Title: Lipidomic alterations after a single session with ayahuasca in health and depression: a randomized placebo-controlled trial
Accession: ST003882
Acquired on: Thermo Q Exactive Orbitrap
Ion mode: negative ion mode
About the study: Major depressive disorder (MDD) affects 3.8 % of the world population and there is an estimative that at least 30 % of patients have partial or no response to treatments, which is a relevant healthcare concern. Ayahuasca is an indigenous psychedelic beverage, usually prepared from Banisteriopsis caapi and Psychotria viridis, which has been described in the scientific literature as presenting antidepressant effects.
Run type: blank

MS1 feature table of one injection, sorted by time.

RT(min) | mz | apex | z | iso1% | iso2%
9.01 | 561.326 | 2.0e5 | - | - | -
9.01 | 565.268 | 1.7e5 | - | - | -
9.01 | 816.576 | 1.6e5 | - | - | -
9.01 | 412.951 | 1.4e5 | - | - | -
9.01 | 229.108 | 1.4e5 | - | - | -
9.01 | 112.002 | 1.4e5 | - | - | -
9.01 | 442.979 | 1.3e5 | - | - | -
9.01 | 282.252 | 1.2e5 | - | - | -
9.01 | 171.066 | 1.1e5 | - | - | -
9.01 | 371.170 | 1.0e5 | - | - | -
9.03 | 216.992 | 3.7e5 | - | - | -
9.03 | 545.285 | 3.4e5 | - | - | -
9.03 | 255.949 | 2.5e5 | - | - | -
9.03 | 116.328 | 2.5e5 | - | - | -
9.03 | 241.145 | 1.8e5 | - | - | -
9.03 | 271.228 | 1.6e5 | - | - | -
9.03 | 215.129 | 1.5e5 | - | - | -
9.03 | 496.341 | 1.1e5 | - | - | -
9.04 | 595.276 | 3.8e5 | - | - | -
9.04 | 465.254 | 2.9e5 | - | - | -
9.04 | 619.324 | 1.5e5 | - | - | -
9.04 | 299.150 | 1.5e5 | - | - | -
9.04 | 487.209 | 1.4e5 | - | - | -
9.04 | 168.020 | 1.2e5 | - | - | -
9.05 | 216.993 | 3.4e5 | - | - | -
9.05 | 449.099 | 2.1e5 | - | - | -
9.05 | 256.946 | 1.6e5 | - | - | -
9.05 | 127.040 | 1.3e5 | - | - | -
9.05 | 148.970 | 9.7e4 | - | - | -
9.06 | 199.134 | 2.9e5 | - | - | -
9.06 | 211.134 | 2.0e5 | - | - | -
9.06 | 431.228 | 1.7e5 | - | - | -
9.06 | 141.024 | 1.1e5 | - | - | -
9.08 | 389.182 | 1.9e5 | - | - | -
9.08 | 495.318 | 1.4e5 | - | - | -
9.09 | 224.993 | 2.0e5 | - | - | -
9.09 | 403.196 | 1.4e5 | - | - | -
9.09 | 392.905 | 1.3e5 | - | - | -
9.09 | 390.914 | 1.3e5 | - | - | -
9.10 | 465.361 | 3.4e5 | - | - | -
9.10 | 548.314 | 2.5e5 | - | - | -
9.10 | 319.034 | 2.5e5 | - | - | -
9.10 | 637.305 | 2.0e5 | - | - | -
9.10 | 564.278 | 1.6e5 | - | - | -
9.10 | 227.092 | 1.3e5 | - | - | -
9.10 | 123.902 | 1.2e5 | - | - | -
9.11 | 731.477 | 2.3e5 | - | - | -
9.11 | 215.010 | 2.3e5 | - | - | -
9.11 | 787.598 | 2.3e5 | - | - | -
9.11 | 391.316 | 2.2e5 | - | - | -
9.11 | 257.103 | 2.1e5 | - | - | -
9.11 | 248.080 | 1.9e5 | - | - | -
9.11 | 298.156 | 1.9e5 | - | - | -
9.11 | 415.233 | 1.9e5 | - | - | -
9.11 | 303.145 | 1.7e5 | - | - | -
9.11 | 259.155 | 1.6e5 | - | - | -
9.11 | 562.289 | 1.3e5 | - | - | -
9.11 | 331.176 | 1.1e5 | - | - | -
9.12 | 693.247 | 3.7e5 | - | - | -
9.12 | 465.567 | 3.1e5 | - | - | -
9.12 | 407.294 | 2.3e5 | - | - | -
9.12 | 354.015 | 1.8e5 | - | - | -
9.13 | 203.983 | 2.2e5 | - | - | -
9.13 | 687.309 | 1.7e5 | - | - | -
9.13 | 201.077 | 1.6e5 | - | - | -
9.13 | 387.203 | 1.5e5 | - | - | -
9.15 | 460.331 | 3.1e5 | - | - | -
9.15 | 196.994 | 1.8e5 | - | - | -
9.15 | 628.343 | 1.8e5 | - | - | -
9.15 | 140.972 | 1.6e5 | - | - | -
9.15 | 677.291 | 1.4e5 | - | - | -
9.15 | 125.043 | 1.0e5 | - | - | -
9.16 | 217.014 | 3.5e5 | - | - | -
9.16 | 547.296 | 3.3e5 | - | - | -
9.16 | 681.302 | 1.8e5 | - | - | -
9.16 | 227.165 | 1.7e5 | - | - | -
9.16 | 162.020 | 1.7e5 | - | - | -
9.16 | 509.316 | 1.6e5 | - | - | -
9.16 | 408.869 | 1.4e5 | - | - | -
9.16 | 415.198 | 1.4e5 | - | - | -
9.16 | 625.287 | 1.4e5 | - | - | -
9.16 | 333.156 | 9.7e4 | - | - | -
9.17 | 776.616 | 3.6e5 | - | - | -
9.17 | 698.329 | 3.4e5 | - | - | -
9.17 | 465.254 | 3.2e5 | - | - | -
9.17 | 522.238 | 2.1e5 | - | - | -
9.17 | 579.535 | 2.0e5 | - | - | -
9.17 | 359.208 | 1.9e5 | - | - | -
9.17 | 194.989 | 1.8e5 | - | - | -
9.17 | 597.349 | 1.6e5 | - | - | -
9.17 | 659.550 | 1.5e5 | - | - | -
9.17 | 200.174 | 1.5e5 | - | - | -
9.17 | 588.307 | 1.4e5 | - | - | -
9.17 | 695.247 | 1.3e5 | - | - | -
9.17 | 327.254 | 1.1e5 | - | - | -
9.18 | 216.994 | 3.0e5 | - | - | -
9.18 | 203.030 | 2.4e5 | - | - | -
9.18 | 445.267 | 1.9e5 | - | - | -
9.18 | 279.039 | 1.2e5 | - | - | -
9.19 | 407.265 | 2.0e5 | - | - | -
9.19 | 176.981 | 1.5e5 | - | - | -
9.19 | 535.386 | 1.5e5 | - | - | -
9.19 | 158.989 | 1.0e5 | - | - | -
9.21 | 446.261 | 1.2e5 | - | - | -
9.22 | 221.067 | 1.5e5 | - | - | -
9.22 | 635.562 | 1.4e5 | - | - | -
9.22 | 336.952 | 1.0e5 | - | - | -
9.23 | 284.030 | 2.3e5 | - | - | -
9.23 | 597.218 | 1.8e5 | - | - | -
9.23 | 361.012 | 1.6e5 | - | - | -
9.23 | 516.935 | 1.3e5 | - | - | -
9.23 | 448.996 | 1.2e5 | - | - | -
9.23 | 255.124 | 1.1e5 | - | - | -
9.23 | 229.045 | 1.0e5 | - | - | -
9.24 | 141.011 | 2.8e5 | - | - | -
9.24 | 216.919 | 1.9e5 | - | - | -
9.24 | 803.262 | 1.8e5 | - | - | -
9.24 | 269.013 | 1.3e5 | - | - | -
9.26 | 621.299 | 2.7e5 | - | - | -
9.26 | 681.302 | 2.5e5 | - | - | -
9.26 | 642.264 | 1.3e5 | - | - | -
9.26 | 503.286 | 1.3e5 | - | - | -
9.26 | 328.959 | 1.1e5 | - | - | -
9.26 | 291.008 | 1.1e5 | - | - | -
9.26 | 571.316 | 1.1e5 | - | - | -
9.27 | 639.568 | 3.4e5 | - | - | -
9.27 | 243.160 | 1.5e5 | - | - | -
9.27 | 299.187 | 1.3e5 | - | - | -
9.27 | 375.166 | 1.3e5 | - | - | -
9.27 | 313.130 | 1.2e5 | - | - | -
9.28 | 339.327 | 3.4e5 | - | - | -
9.28 | 393.171 | 1.0e5 | - | - | -
9.29 | 283.192 | 1.7e5 | - | - | -
9.29 | 200.945 | 1.7e5 | - | - | -
9.29 | 428.915 | 1.5e5 | - | - | -
9.29 | 276.932 | 1.4e5 | - | - | -
9.29 | 201.031 | 1.2e5 | - | - | -
9.30 | 640.571 | 1.8e5 | - | - | -
9.30 | 264.946 | 1.6e5 | - | - | -
9.30 | 173.082 | 1.6e5 | - | - | -
9.30 | 391.316 | 1.5e5 | - | - | -
9.30 | 178.096 | 1.3e5 | - | - | -
9.32 | 241.145 | 1.6e5 | - | - | -
9.32 | 642.542 | 1.5e5 | - | - | -
9.32 | 209.004 | 1.4e5 | - | - | -
9.32 | 169.017 | 1.3e5 | - | - | -
9.33 | 217.088 | 1.9e5 | - | - | -
9.33 | 387.330 | 1.7e5 | - | - | -
9.33 | 215.129 | 1.7e5 | - | - | -
9.33 | 113.061 | 1.6e5 | - | - | -
9.33 | 341.197 | 1.5e5 | - | - | -
9.33 | 183.005 | 1.4e5 | - | - | -
9.33 | 163.040 | 1.2e5 | - | - | -
9.33 | 379.252 | 1.2e5 | - | - | -
9.33 | 748.332 | 1.1e5 | - | - | -
9.33 | 630.341 | 9.8e4 | - | - | -
9.34 | 465.033 | 2.0e5 | - | - | -
9.34 | 243.124 | 1.9e5 | - | - | -
9.34 | 196.994 | 1.7e5 | - | - | -
9.34 | 174.992 | 1.7e5 | - | - | -
9.34 | 403.197 | 1.5e5 | - | - | -
9.34 | 259.119 | 1.2e5 | - | - | -
9.35 | 283.155 | 1.3e5 | - | - | -
9.35 | 112.982 | 1.2e5 | - | - | -
9.36 | 123.902 | 1.7e5 | - | - | -
9.36 | 155.108 | 1.2e5 | - | - | -
9.36 | 126.987 | 1.1e5 | - | - | -
9.36 | 868.607 | 1.1e5 | - | - | -
9.38 | 465.431 | 1.9e5 | - | - | -
9.38 | 403.233 | 1.4e5 | - | - | -
9.38 | 562.288 | 1.3e5 | - | - | -
9.38 | 690.365 | 1.0e5 | - | - | -
9.38 | 171.020 | 9.9e4 | - | - | -
9.39 | 217.013 | 3.7e5 | - | - | -
9.39 | 547.296 | 2.3e5 | - | - | -
9.39 | 471.291 | 2.1e5 | - | - | -
9.39 | 168.030 | 1.4e5 | - | - | -
9.39 | 892.607 | 1.4e5 | - | - | -
9.39 | 369.301 | 1.4e5 | - | - | -
9.39 | 127.040 | 1.3e5 | - | - | -
9.39 | 229.144 | 1.3e5 | - | - | -
9.39 | 669.257 | 1.1e5 | - | - | -
9.39 | 276.943 | 1.1e5 | - | - | -
9.39 | 325.239 | 1.0e5 | - | - | -
9.40 | 563.280 | 1.5e5 | - | - | -
9.40 | 479.306 | 1.3e5 | - | - | -
9.41 | 454.292 | 1.8e5 | - | - | -
9.41 | 390.914 | 1.5e5 | - | - | -
9.41 | 522.239 | 1.3e5 | - | - | -
9.41 | 165.041 | 1.2e5 | - | - | -
9.41 | 418.913 | 1.2e5 | - | - | -
9.41 | 588.307 | 1.2e5 | - | - | -
9.41 | 215.165 | 1.1e5 | - | - | -
9.41 | 219.999 | 9.6e4 | - | - | -
9.42 | 134.865 | 1.6e5 | - | - | -
9.42 | 448.997 | 1.4e5 | - | - | -
9.42 | 548.260 | 1.4e5 | - | - | -
9.42 | 479.375 | 1.3e5 | - | - | -
9.42 | 140.972 | 1.3e5 | - | - | -
9.42 | 363.202 | 1.1e5 | - | - | -
9.44 | 257.140 | 2.1e5 | - | - | -
9.44 | 301.166 | 1.6e5 | - | - | -
9.44 | 389.182 | 1.6e5 | - | - | -
9.44 | 377.004 | 1.4e5 | - | - | -
9.44 | 516.935 | 1.4e5 | - | - | -
9.44 | 227.129 | 1.4e5 | - | - | -
9.44 | 802.265 | 1.3e5 | - | - | -
9.44 | 224.023 | 1.3e5 | - | - | -
9.44 | 294.179 | 1.3e5 | - | - | -
9.44 | 472.917 | 1.2e5 | - | - | -
9.45 | 473.384 | 3.4e5 | - | - | -
9.45 | 222.000 | 1.3e5 | - | - | -
9.45 | 375.202 | 1.1e5 | - | - | -
9.46 | 285.271 | 1.3e5 | - | - | -
9.46 | 313.130 | 9.8e4 | - | - | -
9.46 | 287.912 | 9.6e4 | - | - | -
9.47 | 271.228 | 1.6e5 | - | - | -
9.47 | 122.033 | 1.5e5 | - | - | -
9.47 | 298.247 | 1.3e5 | - | - | -
9.47 | 201.077 | 1.2e5 | - | - | -
9.48 | 194.928 | 1.6e5 | - | - | -
9.48 | 532.982 | 1.4e5 | - | - | -
9.48 | 267.233 | 1.4e5 | - | - | -
9.48 | 264.946 | 1.4e5 | - | - | -
9.48 | 331.176 | 1.3e5 | - | - | -
9.50 | 123.902 | 1.6e5 | - | - | -
9.50 | 465.580 | 1.4e5 | - | - | -
9.50 | 363.043 | 1.2e5 | - | - | -
9.50 | 126.987 | 1.2e5 | - | - | -
9.50 | 186.114 | 9.4e4 | - | - | -
9.51 | 558.302 | 1.8e5 | - | - | -
9.51 | 545.015 | 1.6e5 | - | - | -
9.51 | 182.989 | 1.4e5 | - | - | -
9.51 | 686.569 | 1.3e5 | - | - | -
9.51 | 743.295 | 1.3e5 | - | - | -
9.51 | 361.187 | 1.2e5 | - | - | -
9.52 | 665.583 | 1.7e5 | - | - | -
9.52 | 327.254 | 1.5e5 | - | - | -
9.52 | 209.969 | 1.4e5 | - | - | -
9.53 | 169.017 | 1.8e5 | - | - | -
9.53 | 336.952 | 1.3e5 | - | - | -
9.53 | 509.316 | 1.0e5 | - | - | -
9.53 | 659.550 | 9.8e4 | - | - | -
9.53 | 216.004 | 9.5e4 | - | - | -
9.54 | 141.011 | 2.5e5 | - | - | -
9.54 | 433.208 | 1.4e5 | - | - | -
9.54 | 768.316 | 1.3e5 | - | - | -
9.54 | 252.979 | 1.2e5 | - | - | -
9.54 | 245.997 | 1.2e5 | - | - | -
9.54 | 642.543 | 1.1e5 | - | - | -
9.54 | 364.889 | 1.0e5 | - | - | -
9.54 | 194.989 | 1.0e5 | - | - | -
9.54 | 155.108 | 9.9e4 | - | - | -
9.57 | 141.092 | 1.2e5 | - | - | -
9.57 | 204.026 | 1.2e5 | - | - | -
9.57 | 163.040 | 1.2e5 | - | - | -
9.57 | 226.145 | 1.1e5 | - | - | -
9.57 | 249.150 | 1.0e5 | - | - | -
9.57 | 125.043 | 1.0e5 | - | - | -
9.57 | 270.252 | 9.7e4 | - | - | -
9.57 | 375.294 | 9.4e4 | - | - | -
9.57 | 213.114 | 9.2e4 | - | - | -
9.58 | 870.622 | 2.3e5 | 1 | 51 | -
9.58 | 255.124 | 1.3e5 | - | - | -
9.58 | 486.310 | 1.3e5 | - | - | -
9.58 | 651.248 | 1.1e5 | - | - | -
9.58 | 375.203 | 1.1e5 | - | - | -
9.58 | 346.879 | 9.1e4 | - | - | -
9.59 | 378.985 | 1.8e5 | - | - | -
9.59 | 241.057 | 1.1e5 | - | - | -
9.59 | 173.045 | 1.1e5 | - | - | -
9.60 | 216.919 | 1.8e5 | - | - | -
9.60 | 457.999 | 1.8e5 | - | - | -
9.60 | 178.095 | 1.6e5 | - | - | -
9.60 | 241.181 | 1.3e5 | - | - | -
9.60 | 412.951 | 1.2e5 | - | - | -
9.60 | 327.145 | 1.1e5 | - | - | -
9.62 | 216.917 | 2.0e5 | - | - | -
9.62 | 802.264 | 1.2e5 | - | - | -
9.62 | 201.031 | 1.2e5 | - | - | -
9.62 | 418.913 | 1.1e5 | - | - | -
9.63 | 217.090 | 1.6e5 | - | - | -
9.63 | 490.873 | 1.4e5 | - | - | -
9.63 | 159.103 | 1.3e5 | - | - | -
9.63 | 285.271 | 1.2e5 | - | - | -
9.63 | 614.985 | 1.1e5 | - | - | -
9.63 | 311.902 | 9.1e4 | - | - | -
9.64 | 471.281 | 1.2e5 | - | - | -
9.64 | 413.219 | 1.2e5 | - | - | -
9.64 | 303.145 | 9.1e4 | - | - | -
9.64 | 405.213 | 8.4e4 | - | - | -
9.65 | 126.905 | 1.3e5 | - | - | -
9.65 | 492.247 | 1.1e5 | - | - | -
9.65 | 298.247 | 1.0e5 | - | - | -
9.65 | 761.597 | 9.9e4 | - | - | -
9.67 | 224.993 | 1.9e5 | - | - | -
9.67 | 225.113 | 1.6e5 | - | - | -
9.67 | 741.335 | 1.3e5 | - | - | -
9.67 | 127.040 | 1.2e5 | - | - | -
9.67 | 189.980 | 1.2e5 | - | - | -
9.67 | 459.261 | 1.1e5 | - | - | -
9.68 | 633.327 | 1.4e5 | - | - | -
9.68 | 291.008 | 1.3e5 | - | - | -
9.68 | 148.970 | 1.2e5 | - | - | -
9.68 | 197.963 | 1.2e5 | - | - | -
9.68 | 158.989 | 9.5e4 | - | - | -
9.69 | 389.182 | 1.3e5 | - | - | -
9.69 | 287.912 | 1.2e5 | - | - | -
9.69 | 465.574 | 1.0e5 | - | - | -
9.70 | 279.918 | 3.2e5 | - | - | -
9.70 | 163.040 | 1.0e5 | - | - | -
9.70 | 333.155 | 9.9e4 | - | - | -
9.70 | 209.934 | 9.1e4 | - | - | -
9.71 | 187.098 | 2.4e5 | - | - | -
9.71 | 341.196 | 1.1e5 | - | - | -
9.71 | 330.947 | 1.0e5 | - | - | -
9.71 | 393.171 | 9.9e4 | - | - | -
9.71 | 353.930 | 9.3e4 | - | - | -
9.72 | 217.014 | 3.6e5 | - | - | -
9.72 | 192.139 | 1.6e5 | - | - | -
9.72 | 216.920 | 1.6e5 | - | - | -
9.72 | 377.004 | 1.4e5 | - | - | -
9.72 | 173.082 | 1.3e5 | - | - | -
9.72 | 171.066 | 1.1e5 | - | - | -
9.72 | 651.246 | 1.0e5 | - | - | -
9.72 | 118.041 | 8.1e4 | - | - | -
9.74 | 227.129 | 1.2e5 | - | - | -
9.74 | 245.997 | 1.1e5 | - | - | -
9.74 | 299.186 | 1.1e5 | - | - | -
9.74 | 216.004 | 1.1e5 | - | - | -
9.75 | 408.870 | 1.1e5 | - | - | -
9.75 | 461.240 | 1.1e5 | - | - | -
9.75 | 122.033 | 9.6e4 | - | - | -
9.75 | 516.936 | 9.1e4 | - | - | -
9.75 | 415.198 | 8.9e4 | - | - | -
9.76 | 216.988 | 1.7e5 | - | - | -
9.76 | 248.080 | 1.7e5 | - | - | -
9.76 | 245.103 | 1.2e5 | - | - | -
9.76 | 315.181 | 9.9e4 | - | - | -
9.77 | 471.291 | 1.5e5 | - | - | -
9.77 | 215.129 | 1.3e5 | - | - | -
9.77 | 173.118 | 1.2e5 | - | - | -
9.79 | 202.997 | 2.0e5 | - | - | -
9.79 | 371.171 | 1.5e5 | - | - | -
9.79 | 194.928 | 1.2e5 | - | - | -
9.79 | 359.208 | 1.0e5 | - | - | -
9.79 | 327.254 | 1.0e5 | - | - | -
9.79 | 153.092 | 9.9e4 | - | - | -
9.80 | 157.051 | 1.5e5 | - | - | -
9.80 | 140.972 | 1.4e5 | - | - | -
9.80 | 445.244 | 1.3e5 | - | - | -
9.80 | 255.124 | 1.1e5 | - | - | -
9.81 | 361.012 | 1.2e5 | - | - | -
9.81 | 226.145 | 1.1e5 | - | - | -
9.81 | 345.192 | 8.9e4 | - | - | -
9.82 | 313.931 | 2.7e5 | - | - | -
9.82 | 484.265 | 7.4e4 | - | - | -
9.83 | 279.918 | 2.7e5 | - | - | -
9.83 | 532.982 | 1.3e5 | - | - | -
9.83 | 134.865 | 1.1e5 | - | - | -
9.83 | 345.228 | 1.0e5 | - | - | -
9.83 | 333.156 | 9.5e4 | - | - | -
9.85 | 217.017 | 1.7e5 | - | - | -
9.85 | 276.931 | 1.6e5 | - | - | -
9.85 | 229.108 | 1.2e5 | - | - | -
9.85 | 301.129 | 1.1e5 | - | - | -
9.85 | 515.281 | 7.7e4 | - | - | -
9.86 | 217.014 | 3.6e5 | - | - | -
9.86 | 537.390 | 2.2e5 | - | - | -
9.86 | 689.558 | 1.7e5 | - | - | -
9.86 | 562.289 | 1.5e5 | - | - | -
9.86 | 173.045 | 1.4e5 | - | - | -
9.86 | 331.176 | 1.3e5 | - | - | -
9.86 | 293.891 | 1.2e5 | - | - | -
9.86 | 149.009 | 1.1e5 | - | - | -
9.86 | 761.597 | 1.1e5 | - | - | -
9.86 | 213.113 | 1.1e5 | - | - | -
9.87 | 733.551 | 1.7e5 | 1 | 49 | -
9.87 | 412.950 | 1.6e5 | - | - | -
9.87 | 229.045 | 1.2e5 | - | - | -
9.87 | 494.899 | 1.1e5 | - | - | -
9.87 | 289.130 | 1.1e5 | - | - | -
9.87 | 149.061 | 1.0e5 | - | - | -
9.87 | 358.946 | 1.0e5 | - | - | -
9.87 | 193.087 | 1.0e5 | - | - | -
9.87 | 158.989 | 8.9e4 | - | - | -
9.88 | 353.343 | 2.5e5 | - | - | -
9.88 | 178.124 | 1.3e5 | - | - | -
9.88 | 803.263 | 1.3e5 | - | - | -
9.88 | 192.140 | 1.3e5 | - | - | -
9.88 | 298.247 | 1.2e5 | - | - | -
9.88 | 391.316 | 1.0e5 | - | - | -
9.89 | 204.026 | 1.2e5 | - | - | -
9.89 | 178.095 | 1.2e5 | - | - | -
9.89 | 155.108 | 1.1e5 | - | - | -
9.89 | 405.213 | 1.0e5 | - | - | -
9.91 | 245.997 | 1.3e5 | - | - | -
9.91 | 148.970 | 1.2e5 | - | - | -
9.92 | 285.271 | 1.6e5 | - | - | -
9.92 | 112.002 | 1.4e5 | - | - | -
